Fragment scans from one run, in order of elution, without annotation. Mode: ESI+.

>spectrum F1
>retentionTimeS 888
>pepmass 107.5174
peak,m/e,INTENSITY
1,95.0112,100
2,86.0065,96
3,87.0035,65
4,96.0096,50
5,88.0227,31
6,85.0093,27
7,98.0100,25
8,84.0119,20
9,97.9534,20
10,93.0229,19
11,96.0258,16
12,77.9988,13
13,88.9480,13
14,103.9876,12
//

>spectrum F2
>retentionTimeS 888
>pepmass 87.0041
peak,m/e,INTENSITY
1,87.0052,100
2,86.0061,66
3,86.5056,45
//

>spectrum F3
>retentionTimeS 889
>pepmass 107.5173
peak,m/e,INTENSITY
1,86.0061,100
2,95.0101,70
3,87.0039,44
4,96.0101,34
5,98.0163,25
6,84.0172,17
7,105.0169,16
8,77.0030,13
9,88.9506,12
10,93.0200,10
11,94.9434,8
//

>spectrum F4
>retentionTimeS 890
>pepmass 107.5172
peak,m/e,INTENSITY
1,86.0072,100
2,87.0041,55
3,95.0118,37
4,93.0216,25
5,98.0157,24
6,78.9931,11
7,95.0311,10
8,77.0052,9
9,85.0054,9
10,96.0105,8
11,90.9414,7
12,87.9685,6
13,97.8556,5
14,98.9456,4
//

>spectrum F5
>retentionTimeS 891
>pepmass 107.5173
peak,m/e,INTENSITY
1,86.0058,100
2,95.0123,74
3,87.0035,58
4,98.0148,49
5,77.0005,31
6,93.0172,23
7,88.9532,22
8,85.0050,17
9,96.0012,16
10,88.0012,16
11,102.0160,16
12,97.0300,15
13,90.9453,12
14,99.0133,11
15,80.9412,11
16,97.9504,11
17,101.9816,10
18,97.9374,10
//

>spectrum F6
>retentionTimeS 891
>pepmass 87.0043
peak,m/e,INTENSITY
1,82.4533,100
2,77.3887,68
3,80.8788,56
4,82.6223,44
//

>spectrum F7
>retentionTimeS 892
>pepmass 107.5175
peak,m/e,INTENSITY
1,95.0118,100
2,86.0062,87
3,86.9991,24
4,77.0047,15
5,93.0181,15
6,88.9462,14
7,96.0046,13
8,86.1065,11
9,90.9473,9
10,92.9985,9
//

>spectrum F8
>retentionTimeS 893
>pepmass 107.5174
peak,m/e,INTENSITY
1,95.0113,100
2,87.0035,75
3,96.0090,23
4,86.0079,22
5,104.0200,20
6,84.0550,19
7,100.0256,19
8,93.0036,14
9,93.0194,13
10,104.0366,12
11,95.9414,9
12,101.0348,5
//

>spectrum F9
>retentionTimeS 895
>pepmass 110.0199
peak,m/e,INTENSITY
1,87.0039,100
2,96.0095,84
3,99.0132,30
4,110.0200,16
5,98.0134,14
6,77.9986,12
7,95.0124,11
8,97.0088,8
9,86.0070,7
10,105.0138,6
11,90.9486,4
//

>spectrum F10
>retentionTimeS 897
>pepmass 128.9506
peak,m/e,INTENSITY
1,114.9712,100
2,128.9515,70
3,85.9457,25
4,114.0398,20
5,78.0138,14
6,110.9711,14
7,116.9767,13
8,124.9998,13
9,97.0069,12
10,75.9477,11
11,124.9641,11
12,74.9524,10
13,118.9653,9
14,119.9521,9
15,89.9411,7
//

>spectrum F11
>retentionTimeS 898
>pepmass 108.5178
peak,m/e,INTENSITY
1,96.0092,100
2,87.0054,85
3,99.9472,49
4,105.0145,18
5,90.9481,18
6,95.0129,11
7,79.9420,9
8,97.0084,8
9,99.0120,7
10,97.9549,6
11,90.8964,4
//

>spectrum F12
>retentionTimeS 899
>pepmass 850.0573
peak,m/e,INTENSITY
1,850.0449,100
2,807.9985,84
3,675.9769,29
4,676.9955,22
5,319.9371,21
6,236.9581,16
7,772.0977,15
8,299.9237,14
9,431.9521,14
10,523.9570,14
11,95.0109,13
12,583.9695,12
13,84.9509,12
14,736.4601,12
15,657.3196,11
16,739.0229,11
17,809.0552,11
18,809.5480,11
//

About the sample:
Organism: Mus musculus
Instrument: maXis
Study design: Metabolomics of a mouse model of autism induced by maternal immune stimulation (poly I:C) in pregnant mice, with offspring or dams carrying or not Streptococcus colonization. Many tissues and biofluids (feces, brain, liver, placenta, intestine, serum, urine) were sampled.
Material: fetal intestine
Treatment: poly I:C, Streptococcus
Project: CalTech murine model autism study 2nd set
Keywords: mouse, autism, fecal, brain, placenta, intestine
